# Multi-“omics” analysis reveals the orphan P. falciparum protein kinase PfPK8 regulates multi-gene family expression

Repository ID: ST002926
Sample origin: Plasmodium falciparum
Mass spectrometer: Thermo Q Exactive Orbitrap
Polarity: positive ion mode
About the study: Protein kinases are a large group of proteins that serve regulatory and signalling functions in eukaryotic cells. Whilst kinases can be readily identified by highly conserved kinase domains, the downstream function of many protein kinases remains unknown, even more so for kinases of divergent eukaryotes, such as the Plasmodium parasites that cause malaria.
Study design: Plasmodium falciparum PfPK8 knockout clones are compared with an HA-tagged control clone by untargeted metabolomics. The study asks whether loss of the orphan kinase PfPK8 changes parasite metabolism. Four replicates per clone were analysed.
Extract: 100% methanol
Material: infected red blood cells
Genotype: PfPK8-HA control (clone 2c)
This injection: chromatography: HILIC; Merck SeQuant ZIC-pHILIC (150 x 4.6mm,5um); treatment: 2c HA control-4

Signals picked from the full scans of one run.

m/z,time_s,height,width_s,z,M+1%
636.601,267,1.5e6,6,-,-
680.634,267,1.4e6,7,-,-
640.705,267,1.3e6,7,-,-
640.497,267,1.3e6,5,-,-
675.759,268,2.1e6,4,-,-
666.309,268,1.9e6,13,-,-
680.985,268,1.6e6,7,-,-
623.194,268,1.5e6,10,-,-
671.622,268,1.5e6,13,-,-
667.123,268,1.4e6,5,-,-
700.220,268,1.3e6,8,-,-
641.515,268,1.2e6,14,-,-
627.898,269,2.4e6,4,2,41
667.321,269,1.9e6,20,-,-
632.500,269,1.2e6,3,-,-
704.578,270,3.1e6,46,-,-
640.906,270,2.5e6,5,-,-
654.314,270,2.1e6,19,-,-
695.439,270,1.5e6,5,-,-
627.698,272,1.5e6,7,-,-
676.329,272,1.3e6,9,-,-
651.300,272,1.3e6,7,-,-
675.544,273,1.7e6,21,-,-
710.005,273,1.6e6,7,-,-
645.408,273,1.3e6,11,-,-
646.742,273,1.2e6,10,-,-
645.508,274,1.6e6,7,-,-
645.108,275,1.4e6,4,2,90
87.624,276,2.8e6,7,-,-
661.307,276,1.9e6,5,-,-
522.355,277,2.5e6,15,1,30
189.112,277,1.6e6,8,-,-
649.710,279,1.6e6,4,-,-
524.371,279,1.5e6,14,-,-
646.519,279,1.3e6,5,-,-
632.304,280,1.2e6,12,-,-
87.624,283,2.6e6,7,-,-
480.344,283,2.2e6,10,1,28
466.329,285,2.2e6,9,-,-
496.340,286,3.0e6,9,-,-
760.731,286,1.8e6,17,1,44
482.360,286,1.4e6,8,1,40
679.511,287,3.5e7,5,1,45
372.249,287,8.7e6,5,-,-
453.845,287,4.1e6,7,-,-
696.538,287,3.4e6,6,1,47
599.400,287,2.8e6,5,1,40
413.288,287,2.5e6,6,2,55
300.203,287,2.3e6,6,-,-
412.797,287,2.2e6,5,-,-
485.332,287,1.7e6,5,-,-
276.728,287,1.7e6,9,2,28
356.254,287,1.7e6,6,-,-
598.419,287,1.5e6,4,-,-
244.154,287,1.5e6,6,-,-
526.373,287,1.4e6,4,2,74
412.305,287,1.3e6,3,-,-
215.175,287,1.3e6,5,-,-
157.086,287,1.2e6,5,-,-
340.259,288,7.7e7,6,2,47
453.343,288,5.0e7,6,1,24
373.233,288,4.7e7,6,1,19
476.250,288,1.2e7,6,1,30
530.282,288,1.1e7,6,1,26
470.370,288,7.4e6,7,1,33
636.336,288,4.0e6,5,1,42
243.170,288,2.0e6,6,-,-
469.339,288,2.0e6,5,-,-
299.711,288,2.0e6,5,-,-
299.220,288,2.0e6,5,-,-
358.234,288,1.7e6,5,-,-
456.245,288,1.4e6,6,-,-
227.175,288,5.7e6,24,-,-
393.223,288,1.9e6,5,-,-
442.266,288,1.3e6,6,-,-
371.265,289,4.0e6,9,-,-
259.165,290,5.5e6,16,-,-
760.441,292,2.0e6,8,-,-
360.319,293,2.7e6,30,-,-
462.349,293,1.6e6,10,-,-
284.295,293,1.5e6,29,-,-
87.511,293,1.3e6,14,-,-
634.540,295,2.8e6,64,1,47
247.166,295,1.3e6,21,-,-
586.540,295,1.2e6,7,-,-
87.400,296,2.3e6,33,-,-
256.263,296,1.7e6,29,-,-
348.311,297,2.6e7,21,1,20
376.342,297,2.5e7,22,1,19
331.284,297,1.7e7,29,1,23
359.315,297,1.3e7,30,-,-
282.279,297,7.2e6,24,1,22
313.273,297,5.0e6,29,1,21
338.342,297,3.8e6,30,1,26
341.305,297,3.6e6,29,1,23
87.624,297,3.1e6,54,-,-
610.541,297,2.9e6,67,-,-
87.735,297,1.5e6,21,-,-
636.556,298,4.2e6,66,-,-
638.571,301,6.7e6,83,-,-
414.235,301,1.9e6,17,1,17
613.559,304,3.6e6,70,-,-
145.097,304,1.8e6,32,-,-
118.086,304,1.6e6,82,-,-
660.556,304,1.5e6,52,-,-
128.070,305,1.7e6,38,-,-
611.544,305,1.5e6,40,-,-
612.556,307,7.2e6,82,-,-
640.586,307,4.3e6,103,1,44
212.095,308,6.5e6,88,-,-
639.575,308,2.8e6,70,-,-
760.437,311,2.0e6,20,-,-
614.567,311,1.2e6,76,-,-
637.559,316,1.7e6,65,-,-
87.400,322,2.1e6,39,-,-
343.197,322,2.0e6,36,-,-
87.735,322,1.4e6,28,-,-
1055.296,322,1.2e6,8,-,-
215.139,349,1.2e6,37,-,-
87.624,351,2.7e6,18,-,-
417.198,369,2.1e6,59,-,-
876.800,398,3.1e6,114,1,60
874.785,398,3.0e6,108,-,-
898.785,398,2.3e6,101,1,57
850.785,398,1.5e6,114,-,-
872.770,399,2.3e6,98,-,-
900.800,399,2.1e6,108,1,59
848.769,399,1.7e6,102,-,-
896.769,399,1.3e6,89,1,71
873.773,402,1.4e6,96,-,-
875.788,416,1.7e6,105,-,-
902.815,421,1.7e6,114,1,58
130.159,429,1.3e6,55,1,11
811.668,459,3.0e6,25,-,-
813.684,459,1.7e7,28,1,52
815.698,459,1.2e7,36,1,44
787.668,459,4.8e6,20,1,39
401.264,459,3.0e6,76,1,22
785.653,459,1.7e6,19,1,38
149.023,459,1.4e6,29,-,-
215.175,462,3.2e6,17,1,14
812.673,462,1.4e6,20,-,-
731.606,462,3.4e6,13,1,41
122.096,462,1.7e6,16,1,11
703.575,464,3.1e7,10,1,42
675.543,464,2.5e6,8,1,37
689.559,464,2.4e6,9,1,46
701.559,464,2.3e6,9,1,53
729.590,464,1.2e6,10,1,50
243.170,465,5.1e6,10,1,13
230.248,465,1.6e6,6,-,-
441.343,466,4.2e6,6,1,19
216.159,466,3.2e6,6,1,10
387.249,467,7.1e7,5,1,22
613.416,467,3.0e6,5,1,34
329.243,467,2.2e6,5,-,-
442.325,467,2.0e6,5,1,36
496.340,467,1.8e6,7,1,30
466.328,467,1.6e6,6,-,-
524.371,467,1.5e6,7,1,22
522.354,467,1.5e6,6,1,27
482.323,467,1.2e6,5,1,22
453.343,468,3.2e8,5,1,26
679.511,468,2.4e8,5,1,41
470.370,468,5.6e7,5,1,28
227.175,468,4.1e7,6,1,14
696.538,468,2.4e7,5,1,47
469.339,468,4.0e6,6,-,-
298.347,468,3.1e6,5,1,12
701.493,468,2.6e6,4,1,49
151.096,468,2.4e6,5,-,-
598.415,468,2.3e6,6,1,48
355.063,468,2.1e6,5,-,-
905.678,468,1.9e6,5,1,69
454.293,468,1.8e6,5,-,-
480.345,468,1.7e6,5,1,18
597.433,468,1.6e6,4,-,-
272.197,468,1.6e6,5,-,-
130.086,468,1.5e6,4,-,-
229.154,468,1.5e6,8,-,-
636.337,468,1.4e6,6,1,32
480.308,468,1.3e6,5,-,-
113.334,468,1.2e6,5,-,-
451.328,468,1.2e6,6,-,-
695.505,468,1.2e6,4,-,-
476.250,469,1.5e7,6,1,28
453.845,469,1.5e7,6,-,-
530.282,469,1.4e7,6,1,24
371.265,469,7.2e6,6,1,12
242.284,469,4.6e6,6,1,15
247.166,469,4.0e6,6,1,10
372.249,469,3.2e6,6,1,25
231.170,469,2.7e6,6,-,-
348.257,469,2.3e6,7,2,55
485.332,469,2.2e6,6,-,-
244.154,469,1.6e6,6,-,-
482.359,469,1.4e6,6,-,-
124.087,469,1.4e6,9,-,-
412.304,469,1.2e6,6,-,-
332.331,470,1.2e7,7,1,28
298.097,470,6.7e6,6,1,13
412.796,470,2.3e6,7,-,-
526.375,470,1.9e6,6,2,45
299.220,470,1.9e6,6,-,-
203.139,470,1.8e6,6,-,-
239.139,470,1.2e6,16,-,-
340.259,471,2.0e8,6,2,42
304.300,471,3.9e6,25,1,25
123.055,471,3.0e6,5,-,-
302.305,471,2.1e6,6,1,33
189.123,471,2.0e6,10,-,-
356.254,471,1.8e6,6,2,40
520.240,471,1.5e6,6,1,29
299.711,471,1.5e6,4,2,21
339.251,471,1.3e6,6,-,-
276.728,472,3.3e6,6,2,36
331.254,472,1.8e6,7,2,52
170.081,494,1.8e6,12,1,10
219.134,494,1.5e6,40,-,-
302.150,509,3.4e6,38,1,17
215.139,527,1.9e6,45,1,13
277.062,530,2.2e6,41,-,-
261.088,536,3.6e6,61,-,-
222.116,548,2.6e7,12,1,10
460.214,548,1.0e7,14,-,-
615.403,548,7.1e6,14,1,38
698.313,548,1.9e6,14,-,-
239.073,553,2.4e6,12,-,-
461.217,553,2.1e6,14,-,-
462.211,553,1.2e6,13,-,-
515.160,556,1.3e6,103,1,24
239.126,562,3.1e6,8,-,-
414.234,562,1.2e6,24,1,21
239.138,565,3.2e6,13,-,-
239.131,567,4.6e6,8,-,-
239.072,567,3.3e6,9,-,-
239.130,576,8.0e6,4,-,-
239.079,580,8.2e6,19,-,-
343.198,580,2.3e6,21,-,-
477.133,580,1.8e6,21,-,-
834.352,583,1.2e6,26,2,65
239.066,589,2.9e6,11,-,-
239.131,590,1.1e7,4,1,8
239.073,590,7.2e6,4,-,-
373.233,590,4.0e6,65,-,-
477.276,590,1.9e6,9,-,-
239.146,593,2.4e6,17,-,-
239.059,596,1.4e6,21,-,-
239.138,597,3.9e6,11,-,-
145.097,600,1.4e6,39,-,-
417.198,601,1.6e7,18,-,-
655.296,601,5.3e6,20,1,31
130.050,601,5.2e6,18,-,-
239.074,601,4.8e6,11,1,5
499.186,601,3.3e6,97,-,-
118.086,601,2.3e6,164,-,-
200.098,601,1.6e6,11,2,27
508.415,601,1.4e6,35,1,36
259.165,601,1.4e6,109,-,-
239.008,601,1.3e6,20,-,-
239.131,602,7.0e6,13,-,-
418.201,603,2.8e6,20,1,17
239.138,605,4.3e6,9,-,-
270.315,606,2.2e6,56,-,-
137.046,609,4.2e7,11,1,6
375.144,609,2.1e6,10,1,16
166.086,614,1.1e7,14,-,-
404.185,614,9.6e6,16,1,20
120.081,614,1.6e6,14,-,-
239.079,615,7.2e6,7,-,-
239.131,623,1.5e7,10,1,7
239.085,623,1.0e7,13,-,-
239.072,623,6.7e6,14,-,-
239.065,623,2.8e6,27,-,-
477.148,623,2.5e6,10,-,-
239.105,628,8.1e8,29,1,9
477.204,628,2.8e8,20,1,20
715.303,629,3.0e7,22,-,-
834.352,629,2.6e6,15,1,60
955.402,629,2.5e6,17,1,35
477.262,630,2.0e6,9,-,-
953.904,630,2.0e6,17,1,49
1191.501,630,1.2e6,16,-,-
239.079,631,1.4e7,6,-,-
477.133,631,3.6e6,6,-,-
477.297,631,1.9e6,6,-,-
1072.452,632,1.4e6,13,2,111
716.306,633,1.0e7,21,1,57
834.853,633,2.0e6,14,2,78
99.092,633,1.6e6,28,-,-
239.207,633,1.5e6,10,-,-
425.207,633,1.4e6,25,1,21
953.402,634,8.1e6,20,1,53
477.148,634,3.0e6,4,-,-
455.217,634,1.5e6,11,-,-
239.131,635,1.0e7,7,-,-
477.278,635,2.4e6,5,-,-
242.105,635,3.0e6,24,1,9
450.194,635,2.0e6,79,1,25
239.003,635,1.3e6,9,-,-
239.138,637,5.8e6,3,-,-
238.115,639,1.2e6,9,-,-
737.285,640,4.4e6,14,1,31
975.383,640,2.4e6,11,1,44
342.169,642,1.5e6,120,1,17
515.161,642,1.4e6,13,1,25
499.186,643,3.7e6,13,1,21
370.200,645,1.0e7,12,1,16
261.088,645,3.8e6,12,1,9
277.062,646,1.9e6,13,1,11
261.144,648,1.6e6,16,1,12
269.088,651,1.6e6,12,1,13
137.046,651,1.2e6,12,1,4
86.096,652,1.4e6,8,1,7
132.102,653,3.3e7,13,1,7
384.187,654,1.3e7,16,1,18
440.250,654,6.7e6,17,1,24
318.166,654,2.8e6,14,-,-
406.170,654,1.7e6,15,1,16
128.071,656,1.5e6,224,-,-
334.161,668,1.8e6,19,-,-
298.151,670,1.3e6,13,-,-
86.096,678,1.4e6,11,1,4
132.102,679,2.4e7,13,1,7
187.108,681,6.0e7,15,1,9
217.118,685,2.8e7,19,1,10
150.058,692,9.5e6,11,1,5
230.248,692,1.8e6,53,1,18
205.097,696,8.2e6,15,-,-
188.071,696,3.1e6,14,1,15
212.095,712,1.6e7,249,-,-
213.098,712,1.2e7,17,1,7
227.114,712,4.5e6,12,1,8
244.093,712,4.4e6,11,1,11
149.023,712,1.7e6,147,-,-
253.129,722,2.5e6,15,1,12
152.057,735,9.5e6,13,1,5
130.086,743,4.5e7,13,1,7
255.101,743,5.3e6,14,1,9
247.058,743,2.7e6,15,1,7
118.086,748,4.4e7,13,1,5
332.075,755,2.5e6,15,-,-
713.067,755,2.5e6,24,1,20
711.070,755,2.2e6,21,-,-
717.061,755,1.2e6,21,1,15
116.071,762,8.6e7,11,1,6
348.070,763,2.0e6,41,1,12
327.130,767,1.3e7,13,1,16
378.151,767,1.2e6,15,-,-
182.081,774,2.3e7,13,1,11
165.055,774,2.2e6,14,1,8
204.063,774,2.0e6,13,-,-
136.076,774,1.4e6,13,1,9
230.113,787,1.9e7,16,1,10
166.053,798,4.8e6,14,-,-
330.073,802,2.2e6,25,-,-
233.113,802,1.8e6,15,1,12
213.098,806,2.9e6,20,1,9
247.092,811,1.7e6,13,1,8
348.070,814,5.8e7,13,1,12
695.133,814,3.3e6,11,1,27
370.052,815,2.1e6,18,1,13
385.129,815,2.2e7,13,1,17
136.062,815,1.5e6,13,1,6
559.158,817,1.3e6,13,-,-
489.267,818,1.7e6,11,1,25
277.103,819,3.4e6,11,1,13
214.091,822,1.2e6,30,-,-
246.181,826,5.7e6,15,1,11
251.069,834,4.7e6,11,1,9
263.087,836,6.4e6,11,1,12
170.058,836,2.2e6,11,1,6
542.068,840,6.7e6,14,1,19
524.057,840,1.6e6,13,-,-
303.068,840,1.2e6,14,1,13
428.035,840,1.2e6,14,-,-
664.116,841,5.7e7,15,1,28
332.562,843,6.4e7,14,2,26
971.200,843,3.7e6,14,1,46
179.048,843,1.2e6,15,-,-
308.129,844,4.4e6,6,1,12
123.055,844,2.7e6,15,1,9
308.042,844,2.1e6,7,-,-
308.091,846,2.7e8,14,1,12
615.175,846,8.7e6,12,1,34
490.250,846,2.7e6,13,1,21
244.202,846,1.7e6,103,-,-
345.079,847,1.2e6,12,1,20
308.054,848,3.8e6,5,-,-
461.272,851,5.8e6,14,1,24
344.066,851,5.7e6,13,-,-
360.224,851,3.1e6,13,1,17
362.076,851,2.6e6,13,1,11
112.050,852,2.1e6,12,-,-
237.064,852,1.9e6,14,2,23
473.120,855,1.4e7,14,1,17
384.115,855,2.7e6,13,-,-
330.073,855,2.6e6,20,-,-
198.097,856,2.6e6,14,-,-
495.102,860,1.3e6,10,1,17
